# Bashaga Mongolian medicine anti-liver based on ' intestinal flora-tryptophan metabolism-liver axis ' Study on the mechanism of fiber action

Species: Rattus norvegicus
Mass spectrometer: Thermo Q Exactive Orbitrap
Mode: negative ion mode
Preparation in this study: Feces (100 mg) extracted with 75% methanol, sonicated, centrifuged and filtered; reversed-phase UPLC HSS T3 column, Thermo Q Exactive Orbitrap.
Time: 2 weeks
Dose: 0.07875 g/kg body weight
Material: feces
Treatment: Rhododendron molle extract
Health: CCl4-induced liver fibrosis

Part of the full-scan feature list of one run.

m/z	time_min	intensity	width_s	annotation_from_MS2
471.311	4.94	7.3e6	11
475.268	4.94	6.7e5	15
407.280	4.98	6.9e6	13
327.218	4.98	9.7e5	11
521.348	5.01	1.4e6	9
387.286	5.01	6.3e5	9
267.066	5.08	1.3e6	7
420.229	5.08	6.1e5	9
343.072	5.12	3.9e6	9
485.327	5.16	6.7e5	11
421.259	5.19	4.5e6	11
579.263	5.19	1.3e6	11
377.200	5.19	1.1e6	11
499.307	5.19	7.6e5	9
267.160	5.19	7.2e5	9
313.238	5.19	6.8e5	11
484.303	5.23	4.5e6	11
551.268	5.23	3.1e6	13
141.867	5.23	2.3e6	30
214.879	5.23	1.8e6	41
387.254	5.23	1.7e6	11
197.807	5.23	1.6e6	41
195.810	5.23	1.1e6	45
433.259	5.23	1.1e6	11
467.313	5.23	1.0e6	9
122.893	5.23	1.0e6	43
168.886	5.23	8.5e5	43
241.899	5.23	8.1e5	39
199.804	5.23	6.9e5	43
421.307	5.23	6.2e5	9
473.327	5.27	4.8e6	13
435.275	5.27	5.8e5	11
593.334	5.30	2.5e6	11
487.307	5.30	2.4e6	11
221.081	5.30	1.8e6	11
389.270	5.30	1.2e6	13
475.307	5.30	6.4e5	34
487.343	5.34	9.4e6	13
501.322	5.34	3.6e6	26
515.301	5.34	3.1e6	11
329.233	5.38	2.3e6	15
457.296	5.41	6.3e5	13
490.353	5.45	1.6e6	11
451.270	5.48	2.0e6	11
193.086	5.48	1.4e6	9
377.200	5.48	1.3e6	15
465.322	5.48	1.3e6	17
349.202	5.48	7.4e5	9
391.155	5.52	2.3e6	9
174.955	5.52	1.5e6	191
596.323	5.52	1.4e6	21
565.283	5.52	6.3e5	21
146.965	5.55	4.4e6	19
498.282	5.55	1.5e6	8
539.305	5.62	5.0e6	13
553.320	5.62	1.0e6	21
567.299	5.62	8.0e5	13
447.312	5.62	7.0e5	19
527.261	5.62	6.8e5	10
437.290	5.66	1.9e8	8
391.285	5.66	1.5e8	8
783.577	5.66	9.0e7	8
459.273	5.66	9.5e6	8	C25H40NaO6-
883.502	5.66	3.6e6	10
499.306	5.66	3.3e6	10
165.018	5.66	3.2e6	12
805.559	5.66	2.3e6	8
497.294	5.66	1.8e6	8
521.243	5.66	1.7e6	12
325.184	5.66	1.7e6	8
293.179	5.66	1.6e6	10
477.322	5.66	1.5e6	10
867.530	5.66	1.5e6	8
475.247	5.66	1.3e6	8
409.296	5.66	1.2e6	8
721.429	5.66	1.1e6	14
551.304	5.66	1.1e6	8
449.327	5.66	1.0e6	17
121.028	5.66	9.7e5	15
371.949	5.66	9.1e5	6
126.904	5.66	9.1e5	12
463.307	5.66	8.9e5	28
453.262	5.66	8.6e5	10
485.290	5.66	8.4e5	17
461.292	5.66	8.3e5	10
519.333	5.66	8.1e5	12
926.483	5.66	7.7e5	12
493.353	5.66	7.5e5	12
495.332	5.66	7.5e5	21
897.530	5.66	6.7e5	10
423.185	5.66	6.4e5	8
359.190	5.69	3.1e7	8
315.254	5.69	8.4e6	8
407.280	5.69	6.1e6	8
537.215	5.69	4.6e6	12
538.354	5.69	1.5e6	8
257.175	5.69	1.5e6	8
799.571	5.69	1.3e6	8
497.348	5.69	1.1e6	12
393.195	5.69	9.5e5	8
